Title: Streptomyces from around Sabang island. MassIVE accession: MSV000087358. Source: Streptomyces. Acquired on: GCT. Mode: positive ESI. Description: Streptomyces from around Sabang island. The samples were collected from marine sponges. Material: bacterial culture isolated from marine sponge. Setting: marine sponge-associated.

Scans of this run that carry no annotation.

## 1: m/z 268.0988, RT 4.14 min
119.033 239
136.061 999
137.054 119

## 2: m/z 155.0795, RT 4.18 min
95.059 303
99.090 410
110.072 339
118.072 152
127.097 999
128.038 339
137.040 348
138.865 178

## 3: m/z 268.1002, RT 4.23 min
119.033 252
136.061 999
137.054 121

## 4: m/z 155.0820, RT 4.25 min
93.051 175
99.087 580
103.047 196
108.059 179
110.984 126
111.076 140
124.002 105
127.083 999
128.087 161
139.019 61
155.083 467

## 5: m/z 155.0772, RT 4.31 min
92.049 555
97.032 203
98.051 768
99.088 999
102.046 456
106.065 209
107.058 247
108.069 302
112.079 258
123.074 302
126.062 209
127.088 549
135.064 242
137.071 225

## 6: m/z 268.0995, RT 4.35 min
119.033 252
136.061 999
137.054 128

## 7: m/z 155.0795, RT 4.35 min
94.062 185
99.083 312
100.097 143
108.067 169
111.045 236
127.086 999
128.083 299

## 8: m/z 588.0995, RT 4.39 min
105.021 264
136.062 999
267.081 264
268.093 617
270.096 207
337.035 219
340.031 792
344.115 203
345.128 288
405.879 195
417.080 199
443.000 211
525.715 227
588.093 268

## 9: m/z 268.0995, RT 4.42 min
119.033 259
136.061 999
137.055 114

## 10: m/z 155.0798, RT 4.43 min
99.091 444
108.111 72
110.075 110
117.054 57
123.062 95
127.085 999
129.919 113
135.089 116
153.068 107
153.145 167
155.083 555

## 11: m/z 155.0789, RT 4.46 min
98.063 100
99.086 328
100.094 123
107.057 77
111.070 63
122.053 53
127.084 746
128.082 132
129.946 39
136.076 65
155.079 999

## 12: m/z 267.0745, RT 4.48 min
94.033 56
109.048 42
119.032 282
136.061 999
137.051 121

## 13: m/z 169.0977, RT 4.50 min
96.075 999
98.060 986
108.044 653
109.070 551
111.035 397
113.103 474
114.044 474
115.046 397
122.078 576
126.057 333
127.053 627
128.020 512
141.099 666
142.105 282

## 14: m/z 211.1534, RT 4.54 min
95.074 341
96.085 187
97.040 278
98.054 582
105.049 225
114.089 999
115.055 683
126.064 185
134.063 675
137.063 181
138.126 700
140.049 248
152.076 442
166.127 183

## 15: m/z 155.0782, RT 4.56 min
92.029 53
97.063 50
98.055 130
99.091 239
100.089 50
109.073 85
110.051 53
111.092 53
112.059 54
119.054 66
127.082 999
128.090 53
130.067 61
155.080 434

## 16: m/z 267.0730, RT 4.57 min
94.034 65
109.051 51
111.058 49
119.031 342
136.060 999
137.050 146

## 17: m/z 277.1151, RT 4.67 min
103.057 102
107.048 531
116.040 90
119.049 138
121.023 174
122.077 105
123.077 184
127.039 107
130.067 199
131.057 120
132.063 181
136.073 137
147.093 999
277.113 206

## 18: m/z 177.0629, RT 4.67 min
91.046 567
100.112 999
100.998 556
103.045 485
104.041 254
109.089 313
117.060 355
118.047 260
118.095 284
119.025 260
121.063 739
131.071 266
136.082 355
149.001 284

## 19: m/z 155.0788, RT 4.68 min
55.060 40
95.058 137
98.054 204
99.088 999
110.054 189
112.082 101
113.032 118
119.049 53
127.087 732
128.090 172
137.087 107
153.066 65
155.081 866

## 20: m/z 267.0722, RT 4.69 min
94.036 126
96.043 41
107.056 44
109.059 75
110.064 51
119.036 272
120.035 122
123.077 59
127.081 88
136.059 999
137.052 192
155.088 51

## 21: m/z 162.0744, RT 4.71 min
103.052 185
105.069 999
115.055 50
117.060 104
118.065 59
119.068 57
121.046 60
130.059 120
131.063 54
132.078 44
145.070 40

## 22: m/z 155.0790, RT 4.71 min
92.045 77
95.045 82
96.079 69
98.054 277
99.090 561
102.052 82
110.095 77
111.082 54
118.050 67
120.055 63
127.085 999
128.088 67
130.059 94
153.068 82

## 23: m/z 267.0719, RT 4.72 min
94.029 74
97.027 98
107.049 99
110.048 102
111.055 106
112.048 105
119.035 434
120.042 106
136.059 999
137.050 141
149.035 84
152.054 92
153.063 62
267.074 397

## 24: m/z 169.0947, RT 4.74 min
96.079 999
97.078 244
98.053 560
104.052 268
108.109 250
109.034 250
110.067 262
115.043 475
122.064 378
123.075 378
125.067 828
127.055 286
140.048 280
141.096 323

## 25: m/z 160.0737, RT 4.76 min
89.028 75
102.039 52
103.051 312
104.054 49
115.051 751
116.068 54
117.055 272
129.050 51
130.062 999
131.071 235
132.078 282
143.070 66
160.076 314

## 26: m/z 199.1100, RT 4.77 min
96.036 115
103.059 220
107.047 273
109.079 159
115.049 414
122.057 241
123.068 220
124.111 200
125.070 411
127.084 213
130.063 999
135.087 236
153.102 407
154.120 138

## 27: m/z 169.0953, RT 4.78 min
96.072 373
97.071 234
98.053 999
108.038 194
108.093 207
115.053 216
123.009 203
125.076 400
126.111 301
141.089 211
150.059 243
151.074 198
152.090 225
169.092 216

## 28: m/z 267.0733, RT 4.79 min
91.046 92
94.030 100
98.063 96
105.064 67
107.043 87
110.038 140
119.028 390
120.041 116
127.084 152
136.059 999
137.045 105
139.082 75
154.048 66
267.074 249

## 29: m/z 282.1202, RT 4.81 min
92.041 175
111.046 184
119.033 255
121.032 169
124.037 252
129.054 172
132.060 213
133.047 326
136.060 608
137.038 415
147.093 234
148.109 184
150.076 999
280.104 285

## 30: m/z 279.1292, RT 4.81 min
91.050 148
107.047 229
110.058 73
111.046 57
119.058 57
120.075 88
131.060 146
132.068 152
133.067 75
136.074 97
146.066 63
147.092 999
148.098 68
149.032 72
